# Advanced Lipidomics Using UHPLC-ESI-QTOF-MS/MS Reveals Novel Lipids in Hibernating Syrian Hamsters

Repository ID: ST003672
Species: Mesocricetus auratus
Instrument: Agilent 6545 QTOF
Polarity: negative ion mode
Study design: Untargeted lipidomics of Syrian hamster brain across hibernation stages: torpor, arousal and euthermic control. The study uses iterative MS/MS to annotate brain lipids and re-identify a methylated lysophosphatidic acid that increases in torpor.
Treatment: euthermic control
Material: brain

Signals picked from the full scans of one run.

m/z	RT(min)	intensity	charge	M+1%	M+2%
223.021	2.06	8.0e2	-	-	-
626.346	2.08	4.2e3	1	35	12
708.348	2.08	7.7e2	-	-	-
160.934	2.09	1.1e3	-	-	-
102.974	2.09	9.9e2	-	-	-
301.217	2.10	3.0e3	1	26	-
582.280	2.11	1.9e3	1	37	-
664.284	2.11	9.9e2	-	-	-
123.969	2.11	2.5e3	-	-	-
347.258	2.16	8.9e2	-	-	-
602.346	2.16	6.2e3	1	30	9
368.280	2.16	1.7e3	1	26	-
309.204	2.16	1.1e3	-	-	-
622.255	2.16	1.0e3	-	-	-
169.973	2.16	8.0e2	-	-	-
606.281	2.17	5.9e3	1	31	-
688.284	2.17	3.5e3	1	39	14
632.274	2.17	9.6e2	-	-	-
644.235	2.17	9.0e2	-	-	-
684.349	2.17	8.7e2	1	50	-
852.289	2.17	8.4e2	1	44	-
546.261	2.17	7.5e2	-	-	-
770.286	2.18	1.7e3	1	35	-
710.266	2.18	1.1e3	1	29	-
102.965	2.19	1.9e3	-	-	-
597.304	2.19	9.1e2	-	-	-
297.047	2.21	1.1e3	-	-	-
578.346	2.21	9.5e2	-	-	-
277.217	2.22	2.1e3	1	26	-
598.254	2.23	7.5e2	-	-	-
522.282	2.24	2.6e3	1	24	-
582.281	2.25	4.2e3	1	33	-
664.283	2.25	2.3e3	1	38	-
746.287	2.25	1.3e3	1	36	-
608.276	2.25	8.0e2	-	-	-
620.236	2.25	7.5e2	-	-	-
328.983	2.26	7.6e2	-	-	-
828.289	2.26	7.3e2	-	-	-
180.940	2.28	1.6e3	-	-	-
447.064	2.29	9.6e2	1	46	-
170.969	2.29	9.0e2	-	-	-
165.040	2.29	8.7e2	-	-	-
239.060	2.30	4.7e3	1	24	16
338.268	2.30	1.4e3	-	-	-
476.278	2.30	1.0e3	-	-	-
207.139	2.31	7.7e2	-	-	-
431.302	2.31	7.4e2	-	-	-
509.288	2.33	1.3e3	1	27	-
323.259	2.36	3.3e3	1	20	-
279.269	2.36	8.8e2	-	-	-
423.251	2.38	1.0e3	1	44	-
335.220	2.38	7.8e2	-	-	-
554.346	2.41	6.3e3	1	34	-
425.215	2.41	3.0e3	1	31	-
435.230	2.41	2.0e3	1	29	-
349.214	2.41	1.4e3	-	-	-
301.217	2.41	1.2e3	-	-	-
411.215	2.41	9.1e2	-	-	-
636.349	2.41	9.0e2	1	45	-
447.192	2.41	8.5e2	-	-	-
491.239	2.41	4.2e3	1	31	-
427.212	2.41	3.3e3	1	35	12
573.241	2.41	2.4e3	1	28	-
655.472	2.41	1.9e3	1	52	-
412.211	2.41	1.9e3	1	28	-
1248.233	2.41	1.8e3	1	49	-
677.455	2.41	1.8e3	1	43	-
545.209	2.41	1.6e3	1	25	-
655.244	2.41	1.5e3	1	34	-
553.400	2.41	1.4e3	1	44	-
393.241	2.41	1.2e3	1	34	-
191.180	2.41	1.1e3	-	-	-
363.209	2.41	1.0e3	-	-	-
737.246	2.41	9.7e2	-	-	-
529.194	2.41	9.2e2	-	-	-
385.191	2.42	8.5e2	-	-	-
229.195	2.42	8.3e2	-	-	-
188.961	2.46	7.6e2	-	-	-
526.293	2.50	1.1e3	1	31	-
366.301	2.50	7.9e2	-	-	-
452.278	2.51	3.2e3	1	32	-
356.280	2.51	1.6e3	1	23	-
200.892	2.52	1.5e3	-	-	-
206.936	2.52	1.1e3	-	-	-
361.259	2.53	3.7e3	1	27	-
349.274	2.54	5.5e3	1	25	-
305.285	2.55	1.3e3	-	-	-
449.267	2.55	9.0e2	-	-	-
169.983	2.56	7.6e2	-	-	-
405.208	2.57	7.8e2	-	-	-
467.238	2.58	5.9e3	1	23	-
549.241	2.58	2.8e3	1	27	-
411.230	2.58	2.4e3	1	20	-
1224.233	2.58	2.4e3	1	48	-
388.211	2.58	2.3e3	-	-	-
529.400	2.58	1.6e3	1	43	-
711.457	2.58	1.2e3	1	54	-
387.215	2.58	1.0e3	-	-	-
642.484	2.58	8.8e2	1	52	-
423.191	2.58	7.8e2	-	-	-
607.472	2.59	3.7e3	1	45	-
629.455	2.59	3.5e3	1	45	11
259.243	2.59	3.1e3	1	24	-
798.564	2.59	1.9e3	1	42	-
369.242	2.59	1.9e3	1	20	-
631.244	2.59	1.9e3	1	29	-
325.213	2.59	1.5e3	-	-	-
285.222	2.59	1.2e3	-	-	-
662.363	2.59	1.2e3	-	-	-
521.210	2.59	1.0e3	-	-	-
713.246	2.59	1.0e3	-	-	-
711.522	2.59	1.0e3	1	64	-
439.207	2.59	9.7e2	-	-	-
231.212	2.59	9.2e2	-	-	-
239.067	2.59	9.0e2	-	-	-
361.191	2.59	7.8e2	-	-	-
793.461	2.59	7.7e2	-	-	-
401.216	2.60	4.9e3	1	31	91
299.258	2.60	1.2e3	-	-	-
880.568	2.60	9.7e2	1	38	-
636.349	2.61	5.0e3	1	37	9
718.352	2.61	2.2e3	1	36	-
491.238	2.61	1.5e3	1	31	-
480.315	2.61	1.1e3	-	-	-
800.354	2.61	1.0e3	1	45	-
502.293	2.61	1.0e3	-	-	-
425.326	2.61	7.9e2	-	-	-
592.301	2.61	7.4e2	-	-	-
637.233	2.61	7.4e2	-	-	-
542.290	2.61	5.1e3	1	41	10
526.293	2.65	3.0e3	1	35	-
227.201	2.67	4.3e3	1	15	-
443.242	2.67	9.3e2	-	-	-
321.244	2.67	8.9e2	-	-	-
642.298	2.68	1.2e3	1	52	-
560.296	2.69	2.2e3	1	31	-
534.281	2.69	2.1e3	1	38	-
616.284	2.69	1.7e3	1	26	-
407.316	2.69	9.2e2	-	-	-
698.286	2.69	8.6e2	-	-	-
780.291	2.70	7.3e2	-	-	-
430.296	2.71	1.8e3	1	41	-
469.023	2.74	8.3e2	-	-	-
1006.009	2.75	1.4e3	-	-	-
692.316	2.75	9.3e2	-	-	-
610.311	2.75	9.1e2	1	48	-
528.309	2.76	6.1e3	1	28	9
826.371	2.76	9.8e2	1	47	-
394.904	2.76	9.0e2	-	-	-
606.356	2.76	8.6e2	-	-	-
662.365	2.77	3.6e3	1	37	11
744.367	2.77	1.9e3	1	41	-
715.973	2.78	1.6e3	-	-	-
346.274	2.78	9.4e2	-	-	-
517.255	2.78	7.6e2	-	-	-
502.293	2.79	7.4e2	-	-	-
305.248	2.81	3.0e3	1	24	-
382.296	2.81	1.9e3	1	19	-
363.290	2.81	9.2e2	1	30	-
461.291	2.86	2.1e3	-	-	-
806.305	2.86	9.9e2	1	43	-
681.322	2.86	9.6e2	-	-	-
560.296	2.86	5.0e3	1	32	-
642.299	2.86	3.2e3	1	37	-
724.302	2.86	1.2e3	1	39	-
586.290	2.86	9.1e2	-	-	-
664.281	2.86	7.4e2	-	-	-
401.240	2.87	8.9e2	-	-	-
546.281	2.89	9.2e2	-	-	-
524.299	2.91	3.5e3	1	35	-
120.039	2.91	1.1e3	-	-	-
692.315	2.91	9.4e2	1	40	-
411.251	2.91	2.0e3	1	33	-
433.272	2.91	2.0e3	-	-	-
610.312	2.91	1.5e3	1	49	-
655.421	2.91	1.2e3	1	41	-
469.022	2.92	9.8e2	-	-	-
341.305	2.93	2.1e3	1	36	-
437.290	2.94	2.9e3	-	-	-
246.981	2.96	8.5e2	-	-	-
375.275	2.96	8.5e2	-	-	-
285.181	2.98	2.7e3	-	-	-
223.021	2.99	1.0e3	-	-	-
387.251	3.00	1.1e3	-	-	-
351.290	3.01	8.3e2	-	-	-
204.940	3.01	7.3e2	-	-	-
170.969	3.04	9.7e2	-	-	-
407.315	3.04	9.3e2	-	-	-
297.047	3.06	2.4e3	-	-	-
313.078	3.06	5.6e3	1	33	14
178.944	3.06	1.1e3	-	-	-
436.283	3.07	5.1e3	-	-	-
633.509	3.07	2.7e3	1	45	-
165.041	3.07	1.6e3	-	-	-
518.287	3.07	1.5e3	-	-	-
363.230	3.07	1.5e3	-	-	-
675.542	3.07	1.1e3	1	41	-
321.241	3.07	1.1e3	-	-	-
661.526	3.07	8.7e2	-	-	-
353.216	3.08	6.2e3	1	23	51
501.242	3.08	3.9e3	1	28	-
1176.233	3.08	2.7e3	1	41	-
533.455	3.08	2.6e3	1	28	-
340.207	3.08	1.6e3	1	24	-
615.457	3.08	1.5e3	1	37	-
665.246	3.08	1.5e3	1	36	-
663.522	3.08	1.4e3	1	65	-
351.221	3.08	1.1e3	-	-	-
707.236	3.08	1.0e3	-	-	-
377.228	3.08	1.0e3	-	-	-
779.464	3.08	9.1e2	1	55	-
697.461	3.08	9.0e2	1	43	-
623.237	3.08	8.7e2	1	31	67
594.485	3.08	8.3e2	-	-	-
413.221	3.08	7.6e2	-	-	-
295.225	3.08	7.5e2	-	-	-
583.245	3.09	2.8e3	1	37	-
481.400	3.09	1.7e3	1	49	-
459.231	3.09	1.3e3	-	-	-
541.234	3.09	1.0e3	1	42	87
468.304	3.10	1.4e3	-	-	-
102.974	3.10	8.3e2	-	-	-
293.248	3.10	7.6e2	-	-	-
375.275	3.10	2.4e3	1	23	-
408.919	3.11	1.2e3	-	-	-
169.983	3.11	8.9e2	-	-	-
413.290	3.11	7.6e2	-	-	-
182.935	3.12	8.9e2	-	-	-
158.938	3.13	1.3e3	-	-	-
468.942	3.13	1.2e3	-	-	-
154.947	3.14	8.6e2	-	-	-
387.251	3.15	9.2e2	-	-	-
377.305	3.16	1.7e3	1	27	-
298.274	3.17	1.8e3	-	-	-
669.458	3.19	8.8e2	1	45	-
451.283	3.20	1.2e3	-	-	-
544.301	3.21	2.9e3	1	34	-
626.305	3.21	1.8e3	1	36	-
708.307	3.21	1.2e3	1	33	-
351.290	3.22	2.5e3	1	29	-
582.376	3.25	1.8e3	1	35	-
299.025	3.25	8.6e2	-	-	-
507.416	3.26	2.2e3	1	31	-
389.245	3.26	2.1e3	-	-	-
347.257	3.26	1.6e3	-	-	-
691.260	3.26	1.5e3	-	-	-
110.007	3.26	1.3e3	-	-	-
527.257	3.27	5.0e3	1	25	-
585.486	3.27	3.0e3	1	38	16
689.538	3.27	2.1e3	1	54	23
667.488	3.27	2.0e3	1	51	-
377.236	3.27	1.8e3	1	25	-
366.226	3.27	1.8e3	1	30	-
485.247	3.27	1.5e3	1	31	-
749.492	3.27	1.3e3	1	50	-
701.557	3.27	1.3e3	1	50	-
649.251	3.27	9.3e2	1	38	59
687.541	3.27	9.2e2	1	64	-
609.260	3.28	3.1e3	1	32	-
1202.249	3.28	2.2e3	1	41	14
403.245	3.28	1.4e3	-	-	-
365.265	3.28	1.3e3	-	-	-
567.250	3.28	1.2e3	1	30	55
831.495	3.28	9.9e2	1	71	-
733.250	3.28	9.5e2	1	40	-
470.938	3.28	8.9e2	-	-	-
471.249	3.28	8.1e2	-	-	-
419.285	3.28	7.5e2	-	-	-
365.232	3.28	7.3e2	-	-	-
468.303	3.29	1.3e3	1	49	-
410.917	3.29	1.2e3	-	-	-
341.269	3.29	8.1e2	-	-	-
239.066	3.30	1.2e3	-	-	-
495.270	3.31	1.5e3	1	30	-
429.247	3.31	1.3e3	1	35	75
413.267	3.32	4.3e3	1	31	-
606.546	3.32	1.4e3	1	49	30
577.273	3.32	8.6e2	-	-	-
659.275	3.32	7.3e2	-	-	-
324.290	3.35	2.9e3	1	21	-
480.312	3.36	3.9e3	1	34	-
562.312	3.36	7.9e2	-	-	-
365.247	3.40	4.0e3	1	20	30
375.272	3.40	1.9e3	1	24	32
585.509	3.40	1.8e3	1	41	-
397.273	3.40	1.2e3	-	-	-
611.525	3.40	7.7e2	-	-	-
349.275	3.40	4.9e3	1	26	-
613.540	3.40	1.4e3	1	62	-
441.279	3.40	1.2e3	1	27	-
395.278	3.40	8.5e2	-	-	-
169.984	3.41	1.1e3	-	-	-
469.006	3.41	9.5e2	-	-	-
434.327	3.42	2.6e3	1	47	-
480.323	3.42	1.3e3	-	-	-
316.263	3.43	7.7e2	-	-	-
463.306	3.44	1.3e3	1	36	-
664.380	3.45	2.4e3	1	44	-
746.383	3.45	1.6e3	1	33	-
556.340	3.45	7.6e2	-	-	-
102.974	3.45	7.6e2	-	-	-
319.263	3.46	1.6e3	-	-	-
1006.009	3.46	1.4e3	1	26	-
506.324	3.47	6.2e3	1	32	9
396.218	3.47	2.4e3	1	27	-
588.327	3.47	1.4e3	1	25	-
519.291	3.47	1.2e3	-	-	-
670.329	3.47	7.6e2	-	-	-
365.266	3.48	1.0e3	-	-	-
169.980	3.50	8.9e2	-	-	-
469.006	3.50	8.7e2	-	-	-
358.251	3.51	7.4e2	-	-	-
459.235	3.52	1.4e3	-	-	-
423.270	3.53	5.7e3	1	26	-
422.274	3.53	2.7e3	-	-	-
319.231	3.53	1.9e3	1	21	-
614.545	3.53	1.4e3	-	-	-
507.352	3.53	9.9e2	-	-	-
329.268	3.53	7.7e2	-	-	-
562.312	3.54	6.1e3	1	32	8
397.274	3.54	4.8e3	-	-	-
291.199	3.54	4.5e3	1	23	-
413.233	3.54	4.3e3	1	29	7
391.231	3.54	4.1e3	1	29	-
644.315	3.54	4.0e3	1	33	-
395.278	3.54	3.8e3	-	-	-
409.242	3.54	3.7e3	1	25	37
599.525	3.54	2.9e3	1	45	-
726.318	3.54	2.3e3	1	37	-
396.279	3.54	2.0e3	-	-	-
667.532	3.54	1.7e3	-	-	-
808.321	3.54	1.6e3	1	47	-
449.257	3.54	1.4e3	1	37	-
355.267	3.54	1.3e3	-	-	-
666.297	3.54	9.5e2	-	-	-
440.284	3.54	9.1e2	-	-	-
659.545	3.54	8.6e2	1	44	-
748.299	3.54	7.3e2	-	-	-
277.184	3.55	5.9e3	1	20	-
585.509	3.55	5.5e3	1	43	10
305.215	3.55	3.8e3	1	21	12
293.177	3.55	2.2e3	1	20	-
441.277	3.55	2.0e3	-	-	-
297.152	3.55	1.9e3	-	-	-
374.275	3.55	1.8e3	-	-	-
707.544	3.55	1.5e3	1	44	-
312.171	3.55	1.3e3	-	-	-
394.282	3.55	1.0e3	-	-	-
588.308	3.55	9.7e2	-	-	-
613.540	3.55	3.7e3	-	-	-
608.393	3.55	1.6e3	1	35	-
265.147	3.55	1.4e3	-	-	-
471.277	3.55	1.3e3	-	-	-
351.251	3.55	8.2e2	-	-	-
471.334	3.56	1.6e3	-	-	-
355.282	3.56	7.5e2	-	-	-
435.287	3.57	1.6e3	-	-	-
439.307	3.58	1.0e3	-	-	-
556.340	3.59	8.2e2	-	-	-
373.307	3.60	2.6e3	1	27	-
223.021	3.62	1.3e3	-	-	-
377.305	3.63	1.6e3	-	-	-
397.294	3.63	7.5e2	-	-	-
506.324	3.64	6.0e3	1	32	6
588.328	3.64	1.1e3	-	-	-
670.330	3.64	9.5e2	1	40	-
111.004	3.65	2.4e3	-	-	-
589.330	3.65	7.3e2	-	-	-
185.945	3.65	1.0e3	-	-	-
1006.009	3.66	1.3e3	-	-	-
169.983	3.68	1.4e3	-	-	-
375.291	3.69	9.1e2	-	-	-
379.320	3.69	7.5e2	-	-	-
174.953	3.70	9.0e2	-	-	-
391.261	3.70	8.0e2	-	-	-
165.040	3.75	3.9e3	1	15	-
297.046	3.75	2.5e3	1	30	18
149.009	3.75	1.8e3	-	-	-
645.129	3.75	1.3e3	1	51	62
146.007	3.75	8.9e2	-	-	-
703.155	3.75	7.8e2	-	-	-
399.322	3.75	3.9e3	1	25	-
721.165	3.75	1.1e3	1	69	47
170.968	3.75	8.5e2	-	-	-
405.336	3.79	1.7e3	1	29	-
176.949	3.79	1.2e3	-	-	-
188.959	3.79	9.9e2	-	-	-
149.978	3.80	1.8e3	-	-	-
468.280	3.80	1.3e3	-	-	-
451.334	3.83	9.5e2	-	-	-
200.892	3.84	1.2e3	-	-	-
172.997	3.85	7.6e2	-	-	-
441.320	3.87	8.4e2	-	-	-
223.021	3.88	1.5e3	-	-	-
546.317	3.89	1.4e3	1	33	-
628.320	3.89	1.0e3	-	-	-
519.292	3.90	1.4e3	1	34	-
242.175	3.91	1.7e3	1	29	-
157.122	3.91	8.2e2	-	-	-
321.279	3.93	1.1e3	-	-	-
